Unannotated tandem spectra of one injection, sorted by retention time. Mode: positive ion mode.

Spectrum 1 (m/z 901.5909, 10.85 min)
133.088 | 2;
177.115 | 1;
227.203 | 15;
228.207 | 2;
255.236 | 7;
256.242 | 3;
283.266 | 10;
284.272 | 2;
311.298 | 15;
312.302 | 4;
393.212 | 1;
481.264 | 1;
813.523 | 1;
814.040 | 1;
899.112 | 2;
899.572 | 2;
899.611 | 2;
901.590 | 100

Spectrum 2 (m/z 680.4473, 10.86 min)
227.204 | 13;
228.206 | 2;
255.237 | 9;
256.236 | 2;
283.266 | 11;
284.273 | 2;
680.449 | 100

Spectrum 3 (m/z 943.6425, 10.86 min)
89.061 | 6;
133.088 | 14;
177.115 | 6;
227.203 | 88;
228.208 | 11;
255.234 | 22;
256.238 | 8;
283.268 | 30;
284.270 | 6;
311.299 | 100;
312.303 | 22;
780.559 | 16;
857.561 | 40;
858.069 | 40;
858.567 | 27;
859.072 | 8;
935.124 | 6;
943.638 | 16

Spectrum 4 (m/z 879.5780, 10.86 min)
133.090 | 1;
184.076 | 2;
227.203 | 15;
228.207 | 2;
255.234 | 9;
256.240 | 2;
283.266 | 10;
284.271 | 1;
303.987 | 2;
305.985 | 21;
306.983 | 3;
311.299 | 14;
312.302 | 2;
575.510 | 3;
877.097 | 2;
877.566 | 3;
878.074 | 2;
879.576 | 100

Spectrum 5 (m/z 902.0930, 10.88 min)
133.087 | 2;
177.112 | 1;
227.203 | 16;
228.207 | 3;
255.235 | 7;
256.239 | 1;
283.267 | 5;
284.270 | 1;
305.982 | 1;
311.299 | 17;
312.303 | 5;
437.244 | 1;
481.266 | 1;
891.097 | 1;
899.117 | 2;
899.600 | 3;
900.117 | 1;
902.092 | 100

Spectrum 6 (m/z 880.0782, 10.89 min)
133.088 | 2;
184.077 | 2;
227.203 | 16;
228.204 | 2;
255.235 | 6;
283.266 | 8;
284.271 | 2;
305.985 | 14;
306.989 | 2;
307.987 | 1;
311.299 | 16;
312.302 | 5;
481.269 | 1;
575.512 | 1;
877.102 | 2;
877.596 | 2;
878.073 | 1;
880.078 | 100

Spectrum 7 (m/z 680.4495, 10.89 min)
199.172 | 6;
227.204 | 20;
283.265 | 6;
311.300 | 9;
678.421 | 5;
680.447 | 100

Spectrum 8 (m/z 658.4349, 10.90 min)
109.103 | 1;
227.146 | 1;
227.205 | 9;
228.209 | 2;
255.237 | 6;
256.238 | 1;
283.267 | 12;
284.268 | 2;
391.194 | 1;
655.474 | 1;
656.603 | 1;
658.435 | 100

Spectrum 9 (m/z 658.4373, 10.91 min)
199.171 | 1;
227.202 | 9;
228.213 | 2;
255.236 | 2;
283.266 | 11;
284.269 | 3;
311.287 | 2;
658.436 | 100

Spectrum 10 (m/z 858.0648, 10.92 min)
133.089 | 2;
227.203 | 11;
228.209 | 2;
255.237 | 5;
256.238 | 1;
283.268 | 7;
284.005 | 1;
284.276 | 1;
311.299 | 16;
312.301 | 3;
393.220 | 1;
443.302 | 1;
481.264 | 1;
575.503 | 1;
788.569 | 1;
855.562 | 1;
856.072 | 1;
858.065 | 100

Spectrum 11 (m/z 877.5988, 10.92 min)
133.090 | 7;
177.115 | 5;
183.177 | 5;
227.203 | 86;
228.208 | 11;
255.236 | 20;
283.267 | 32;
284.270 | 8;
305.984 | 46;
306.988 | 7;
311.299 | 100;
312.299 | 20;
575.517 | 6;
791.526 | 8;
792.025 | 7;
873.589 | 16;
874.095 | 17;
877.601 | 7

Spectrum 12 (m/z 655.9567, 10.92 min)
199.171 | 100;
227.206 | 55;
283.268 | 78;
311.300 | 95

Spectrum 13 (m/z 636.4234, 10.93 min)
95.086 | 1;
199.176 | 1;
227.203 | 8;
228.207 | 1;
250.251 | 1;
255.235 | 3;
256.233 | 1;
262.255 | 3;
264.271 | 1;
283.267 | 11;
284.274 | 4;
633.474 | 1;
633.513 | 1;
636.421 | 100

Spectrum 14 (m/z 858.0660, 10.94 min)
133.087 | 1;
177.116 | 1;
183.178 | 2;
184.075 | 1;
227.204 | 16;
228.205 | 2;
255.235 | 4;
256.238 | 1;
283.266 | 4;
284.000 | 2;
284.266 | 1;
311.300 | 16;
312.301 | 4;
313.304 | 1;
788.568 | 1;
847.076 | 1;
855.566 | 1;
858.065 | 100

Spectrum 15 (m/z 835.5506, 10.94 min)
133.087 | 1;
184.076 | 2;
227.203 | 13;
228.209 | 2;
255.234 | 4;
256.239 | 2;
283.266 | 6;
284.270 | 1;
311.299 | 15;
312.303 | 4;
438.294 | 1;
447.302 | 1;
467.312 | 1;
496.343 | 1;
525.362 | 1;
780.558 | 1;
781.566 | 1;
835.550 | 100

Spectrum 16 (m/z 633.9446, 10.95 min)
199.168 | 30;
227.203 | 59;
262.256 | 100;
264.272 | 33;
283.263 | 80;
311.301 | 28;
585.544 | 39;
586.550 | 29;
630.585 | 39;
631.552 | 62;
631.582 | 64

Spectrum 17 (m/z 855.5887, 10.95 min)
133.086 | 8;
177.115 | 5;
183.178 | 5;
227.204 | 100;
228.205 | 12;
255.235 | 25;
256.241 | 7;
283.267 | 31;
284.001 | 7;
284.269 | 5;
311.299 | 92;
312.302 | 24;
502.333 | 5;
575.510 | 5;
769.516 | 8;
770.013 | 13;
770.511 | 5;
855.586 | 8

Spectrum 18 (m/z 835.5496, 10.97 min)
109.103 | 1;
133.088 | 1;
183.178 | 1;
184.077 | 2;
227.204 | 13;
228.207 | 3;
255.236 | 3;
283.267 | 4;
311.299 | 14;
312.305 | 3;
409.271 | 1;
438.297 | 1;
467.320 | 1;
496.336 | 2;
525.360 | 1;
554.382 | 1;
780.576 | 1;
835.550 | 100

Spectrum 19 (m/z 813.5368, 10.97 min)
109.103 | 1;
133.088 | 1;
177.114 | 1;
183.178 | 1;
184.074 | 3;
227.204 | 13;
228.207 | 2;
255.235 | 5;
256.241 | 1;
283.268 | 6;
284.271 | 1;
305.159 | 1;
311.299 | 14;
312.303 | 3;
393.215 | 1;
437.235 | 1;
811.563 | 1;
813.537 | 100

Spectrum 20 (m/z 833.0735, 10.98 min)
133.085 | 6;
184.076 | 17;
227.204 | 85;
228.207 | 20;
255.234 | 28;
256.236 | 6;
283.268 | 22;
311.299 | 100;
312.301 | 30;
438.292 | 10;
467.310 | 11;
496.841 | 7;
525.361 | 6;
554.373 | 7;
583.401 | 6;
747.493 | 9;
780.564 | 6;
830.563 | 7

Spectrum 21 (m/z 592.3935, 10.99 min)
227.207 | 4;
236.241 | 3;
255.239 | 3;
283.269 | 5;
592.394 | 100

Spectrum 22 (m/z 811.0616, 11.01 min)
146.984 | 7;
164.995 | 4;
184.076 | 100;
185.082 | 11;
227.204 | 50;
228.205 | 5;
255.235 | 13;
283.266 | 12;
311.298 | 53;
312.298 | 8;
623.513 | 4;
624.512 | 10;
748.522 | 5;
807.586 | 13;
808.601 | 15;
809.529 | 5

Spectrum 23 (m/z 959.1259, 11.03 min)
171.140 | 7;
183.175 | 1;
199.172 | 9;
227.204 | 32;
228.206 | 5;
255.235 | 6;
256.238 | 1;
788.561 | 1;
956.141 | 3;
956.646 | 3;
957.150 | 2;
959.126 | 100

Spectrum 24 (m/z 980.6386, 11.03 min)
171.140 | 11;
172.144 | 3;
199.172 | 8;
227.203 | 33;
228.209 | 3;
255.237 | 13;
256.242 | 3;
893.082 | 2;
978.157 | 3;
978.651 | 4;
979.115 | 2;
980.639 | 100

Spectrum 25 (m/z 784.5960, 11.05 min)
146.983 | 13;
184.075 | 100;
185.080 | 7;
598.498 | 6;
722.491 | 6;
729.492 | 6;
781.566 | 13;
782.570 | 4;
784.597 | 10

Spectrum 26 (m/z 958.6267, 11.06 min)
133.084 | 2;
171.140 | 10;
172.145 | 1;
183.180 | 2;
199.171 | 8;
200.173 | 1;
227.204 | 21;
228.206 | 4;
255.234 | 9;
619.422 | 1;
788.553 | 3;
790.545 | 3;
791.518 | 1;
915.105 | 2;
954.591 | 2;
956.147 | 4;
956.653 | 3;
958.625 | 100

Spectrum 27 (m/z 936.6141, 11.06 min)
133.090 | 2;
171.140 | 7;
183.178 | 1;
184.077 | 1;
199.172 | 9;
200.174 | 1;
227.203 | 26;
228.206 | 7;
255.237 | 6;
326.065 | 1;
599.513 | 1;
769.517 | 1;
770.016 | 1;
857.567 | 2;
934.134 | 5;
934.633 | 3;
936.611 | 100

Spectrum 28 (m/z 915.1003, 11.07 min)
109.104 | 1;
133.088 | 1;
171.141 | 6;
183.178 | 2;
199.172 | 12;
200.176 | 1;
227.202 | 22;
228.207 | 6;
255.234 | 8;
597.499 | 1;
780.563 | 3;
781.561 | 2;
835.563 | 2;
836.058 | 2;
912.101 | 1;
912.600 | 2;
913.130 | 2;
915.100 | 100

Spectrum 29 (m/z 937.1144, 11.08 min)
171.142 | 7;
199.172 | 7;
200.172 | 3;
227.164 | 2;
227.203 | 23;
228.206 | 4;
229.213 | 1;
255.236 | 8;
256.244 | 2;
437.246 | 2;
599.513 | 2;
663.449 | 1;
849.070 | 1;
934.146 | 3;
934.590 | 2;
934.647 | 2;
935.137 | 2;
937.115 | 100

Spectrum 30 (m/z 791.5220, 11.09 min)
86.100 | 7;
146.983 | 57;
164.013 | 15;
184.076 | 58;
279.274 | 16;
311.301 | 18;
583.517 | 10;
605.498 | 25;
606.502 | 13;
649.530 | 17;
650.535 | 8;
729.492 | 84;
730.495 | 41;
731.503 | 15;
747.505 | 9;
788.568 | 71;
789.573 | 33;
791.528 | 100

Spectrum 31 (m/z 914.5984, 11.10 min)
155.144 | 1;
171.140 | 6;
199.171 | 11;
200.176 | 2;
227.203 | 22;
228.211 | 3;
255.237 | 8;
256.239 | 3;
326.063 | 1;
619.414 | 1;
663.437 | 1;
780.572 | 2;
912.114 | 2;
912.612 | 3;
914.599 | 100

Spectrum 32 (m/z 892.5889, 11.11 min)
87.047 | 2;
171.141 | 6;
183.175 | 2;
199.171 | 9;
200.175 | 2;
227.204 | 19;
228.207 | 4;
255.237 | 5;
256.238 | 2;
305.982 | 5;
813.528 | 2;
841.925 | 2;
889.499 | 2;
890.101 | 2;
890.303 | 2;
890.596 | 2;
890.956 | 2;
892.585 | 100

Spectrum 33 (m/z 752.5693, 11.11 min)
184.076 | 100;
279.275 | 4;
363.296 | 11;
364.266 | 8;
389.311 | 36;
390.317 | 10

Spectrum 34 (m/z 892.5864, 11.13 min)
87.048 | 1;
109.101 | 1;
171.142 | 7;
199.172 | 10;
200.172 | 1;
227.203 | 18;
228.205 | 2;
255.238 | 8;
256.240 | 2;
305.982 | 3;
587.269 | 1;
765.505 | 1;
841.585 | 1;
889.505 | 2;
890.111 | 3;
890.505 | 1;
890.606 | 4;
892.586 | 100

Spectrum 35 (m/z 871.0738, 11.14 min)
171.140 | 3;
183.174 | 2;
184.074 | 3;
199.173 | 9;
200.178 | 2;
227.204 | 18;
228.206 | 5;
255.234 | 4;
868.582 | 2;
871.074 | 100

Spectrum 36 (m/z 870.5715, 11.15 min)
171.141 | 4;
172.148 | 2;
184.075 | 3;
199.171 | 7;
227.204 | 26;
228.206 | 3;
255.235 | 8;
256.238 | 2;
818.198 | 2;
868.102 | 2;
868.593 | 2;
870.573 | 100

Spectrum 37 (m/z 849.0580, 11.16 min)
146.984 | 4;
199.172 | 8;
227.203 | 28;
228.214 | 3;
255.235 | 6;
478.338 | 3;
597.497 | 4;
598.492 | 2;
721.482 | 7;
722.493 | 2;
780.561 | 10;
781.566 | 5;
782.551 | 3;
788.576 | 3;
846.573 | 2;
846.920 | 2;
847.262 | 2;
849.062 | 100

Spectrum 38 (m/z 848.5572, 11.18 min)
146.983 | 7;
171.140 | 7;
183.177 | 3;
199.173 | 5;
227.204 | 25;
255.239 | 8;
478.335 | 2;
597.493 | 4;
599.525 | 2;
721.493 | 5;
722.488 | 3;
780.559 | 15;
781.571 | 5;
782.580 | 3;
788.568 | 3;
844.560 | 3;
846.076 | 3;
848.558 | 100

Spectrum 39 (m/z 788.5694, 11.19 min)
86.099 | 5;
146.983 | 15;
184.076 | 100;
185.079 | 14;
279.275 | 4;
605.497 | 8;
649.521 | 4;
729.493 | 34;
730.498 | 19;
731.498 | 5;
785.602 | 7;
788.569 | 25

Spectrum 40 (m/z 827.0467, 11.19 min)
171.142 | 4;
199.168 | 5;
227.204 | 18;
228.211 | 3;
255.236 | 6;
771.502 | 3;
773.834 | 5;
823.564 | 4;
827.048 | 100

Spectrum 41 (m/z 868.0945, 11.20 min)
171.139 | 45;
199.172 | 22;
227.204 | 100;
228.208 | 22;
255.232 | 42;
807.586 | 19

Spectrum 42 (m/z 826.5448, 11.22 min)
171.139 | 3;
184.074 | 3;
199.170 | 8;
227.204 | 12;
228.210 | 4;
255.232 | 5;
773.827 | 4;
826.547 | 100

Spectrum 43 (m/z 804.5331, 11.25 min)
86.101 | 5;
146.983 | 25;
164.996 | 6;
171.140 | 4;
184.075 | 26;
199.173 | 5;
227.204 | 16;
255.232 | 6;
601.534 | 10;
602.537 | 5;
623.511 | 21;
624.519 | 9;
745.484 | 5;
747.505 | 22;
748.519 | 5;
749.514 | 5;
802.205 | 4;
804.534 | 100

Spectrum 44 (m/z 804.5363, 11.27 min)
146.983 | 19;
164.993 | 4;
171.144 | 4;
184.077 | 18;
227.204 | 12;
255.236 | 5;
601.531 | 6;
623.512 | 16;
624.521 | 11;
747.504 | 25;
748.503 | 6;
804.536 | 100

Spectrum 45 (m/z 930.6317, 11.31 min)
87.048 | 6;
184.076 | 7;
206.141 | 4;
229.146 | 4;
311.295 | 4;
417.254 | 5;
476.313 | 4;
577.534 | 5;
591.400 | 4;
599.512 | 4;
707.473 | 4;
708.466 | 4;
759.589 | 6;
849.065 | 5;
928.159 | 5;
929.116 | 8;
930.632 | 100

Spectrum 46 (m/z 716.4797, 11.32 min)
184.075 | 8;
227.204 | 15;
255.236 | 4;
283.276 | 3;
311.300 | 19;
312.304 | 4;
337.277 | 17;
338.282 | 5;
378.278 | 3;
573.538 | 3;
577.526 | 8;
578.530 | 4;
714.791 | 5;
716.479 | 100

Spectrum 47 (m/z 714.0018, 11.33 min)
184.076 | 28;
227.203 | 98;
228.210 | 25;
311.297 | 98;
337.279 | 100;
338.279 | 42;
577.525 | 29;
711.439 | 54;
711.496 | 22

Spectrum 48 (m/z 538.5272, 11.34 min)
252.272 | 11;
264.272 | 100;
265.275 | 18;
282.283 | 18;
283.287 | 5

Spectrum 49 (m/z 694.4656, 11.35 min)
227.203 | 14;
228.210 | 2;
283.270 | 2;
311.301 | 11;
312.304 | 2;
560.518 | 3;
691.469 | 2;
691.788 | 3;
692.481 | 2;
694.466 | 100

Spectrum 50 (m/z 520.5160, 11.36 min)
184.076 | 4;
252.271 | 7;
253.277 | 5;
264.272 | 100;
265.276 | 20;
282.284 | 16

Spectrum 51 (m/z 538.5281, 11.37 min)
252.273 | 13;
264.272 | 100;
265.276 | 22;
282.283 | 19

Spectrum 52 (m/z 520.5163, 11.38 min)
184.077 | 4;
252.271 | 12;
264.272 | 100;
265.275 | 18;
282.284 | 15

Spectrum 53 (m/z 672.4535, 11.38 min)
227.204 | 9;
228.203 | 1;
255.237 | 3;
311.299 | 9;
312.302 | 2;
672.453 | 100

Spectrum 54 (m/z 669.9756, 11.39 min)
227.202 | 100;
228.206 | 14;
311.301 | 87;
312.308 | 27;
667.121 | 18;
667.408 | 24;
667.467 | 19;
668.419 | 24

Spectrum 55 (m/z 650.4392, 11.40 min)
227.204 | 6;
255.239 | 2;
264.272 | 2;
283.269 | 2;
311.301 | 9;
312.303 | 2;
647.437 | 9;
647.766 | 8;
648.112 | 33;
648.451 | 34;
648.783 | 15;
650.440 | 100

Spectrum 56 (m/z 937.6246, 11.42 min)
227.207 | 4;
255.235 | 8;
283.270 | 13;
284.275 | 5;
311.296 | 12;
312.303 | 5;
599.508 | 5;
850.060 | 6;
850.567 | 6;
937.620 | 100

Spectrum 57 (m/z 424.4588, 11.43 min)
172.173 | 17;
200.203 | 3;
424.460 | 100

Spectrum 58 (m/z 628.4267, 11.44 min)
227.203 | 4;
255.235 | 2;
283.266 | 2;
311.300 | 6;
628.426 | 100

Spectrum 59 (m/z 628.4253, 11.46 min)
227.202 | 5;
311.303 | 7;
628.425 | 100

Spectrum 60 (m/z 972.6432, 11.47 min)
133.089 | 3;
183.178 | 3;
199.174 | 5;
227.203 | 42;
228.207 | 5;
255.237 | 4;
806.588 | 2;
893.596 | 9;
894.091 | 14;
894.589 | 4;
970.164 | 3;
970.648 | 3;
972.644 | 100

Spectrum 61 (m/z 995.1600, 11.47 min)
95.086 | 3;
171.141 | 5;
183.178 | 4;
199.173 | 3;
227.204 | 45;
228.205 | 8;
255.234 | 6;
256.239 | 4;
283.260 | 3;
915.607 | 6;
916.074 | 4;
916.116 | 6;
960.149 | 3;
992.674 | 4;
995.156 | 100

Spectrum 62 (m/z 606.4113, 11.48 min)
282.314 | 7;
284.299 | 5;
311.295 | 4;
606.413 | 100

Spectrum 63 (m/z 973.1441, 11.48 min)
183.178 | 3;
199.173 | 2;
227.203 | 27;
228.206 | 6;
255.234 | 2;
806.577 | 2;
893.597 | 10;
894.090 | 8;
894.598 | 4;
970.144 | 2;
970.659 | 4;
971.116 | 2;
973.143 | 100

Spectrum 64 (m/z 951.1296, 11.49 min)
183.179 | 3;
199.171 | 3;
227.204 | 29;
228.207 | 6;
255.239 | 2;
337.173 | 2;
597.496 | 2;
599.511 | 3;
707.453 | 2;
722.481 | 2;
780.566 | 8;
781.569 | 4;
871.584 | 9;
872.089 | 6;
872.584 | 2;
948.157 | 2;
948.637 | 4;
951.130 | 100

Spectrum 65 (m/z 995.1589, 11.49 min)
199.173 | 4;
227.204 | 30;
228.210 | 6;
283.266 | 4;
915.612 | 5;
916.115 | 5;
916.609 | 4;
992.196 | 5;
992.674 | 4;
995.158 | 100

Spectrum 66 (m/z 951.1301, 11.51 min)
199.170 | 6;
227.205 | 28;
228.208 | 7;
255.235 | 5;
417.252 | 2;
597.488 | 2;
599.516 | 2;
721.493 | 3;
780.559 | 4;
781.569 | 4;
871.582 | 9;
872.077 | 4;
872.585 | 3;
948.161 | 2;
948.633 | 3;
949.157 | 2;
949.624 | 2;
951.130 | 100

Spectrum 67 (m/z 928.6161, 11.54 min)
183.175 | 3;
184.075 | 5;
199.174 | 7;
227.204 | 39;
228.207 | 5;
255.235 | 3;
599.508 | 2;
849.572 | 4;
850.064 | 3;
851.073 | 2;
926.140 | 2;
926.639 | 2;
928.616 | 100

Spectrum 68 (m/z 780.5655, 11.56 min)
86.098 | 9;
146.984 | 96;
164.994 | 5;
184.076 | 96;
185.079 | 4;
465.245 | 6;
575.514 | 34;
576.518 | 12;
597.494 | 69;
598.499 | 24;
721.487 | 51;
722.494 | 27;
723.503 | 6;
780.563 | 100

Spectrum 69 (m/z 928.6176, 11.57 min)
171.140 | 2;
183.177 | 2;
184.078 | 4;
199.173 | 3;
227.204 | 32;
228.205 | 6;
255.236 | 3;
599.519 | 2;
758.585 | 2;
849.567 | 2;
850.057 | 2;
926.131 | 2;
926.644 | 2;
928.617 | 100

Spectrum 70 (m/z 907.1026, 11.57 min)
227.204 | 29;
228.204 | 3;
255.236 | 4;
827.558 | 2;
828.573 | 2;
904.623 | 2;
905.109 | 2;
907.103 | 100

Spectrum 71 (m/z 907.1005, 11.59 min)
171.141 | 2;
183.179 | 2;
199.169 | 2;
227.204 | 28;
228.209 | 6;
255.235 | 3;
827.549 | 2;
904.607 | 2;
907.103 | 100

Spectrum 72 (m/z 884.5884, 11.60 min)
183.178 | 3;
199.171 | 2;
227.205 | 31;
228.207 | 4;
255.237 | 2;
305.988 | 4;
881.486 | 3;
882.620 | 2;
884.588 | 100

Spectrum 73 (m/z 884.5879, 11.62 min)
199.171 | 3;
227.204 | 25;
228.204 | 4;
255.237 | 4;
256.243 | 2;
305.982 | 3;
306.987 | 3;
881.494 | 2;
882.108 | 2;
882.593 | 3;
884.590 | 100

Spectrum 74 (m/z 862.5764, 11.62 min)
227.205 | 25;
228.214 | 4;
496.334 | 2;
496.841 | 2;
525.360 | 2;
554.379 | 4;
554.879 | 2;
728.512 | 3;
783.525 | 3;
860.939 | 19;
862.579 | 100

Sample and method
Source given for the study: food metagenome
MS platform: maXis
Extract: ethanol
Method: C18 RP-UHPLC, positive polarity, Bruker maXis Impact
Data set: GFOP - Food - Plate5 meat
Repository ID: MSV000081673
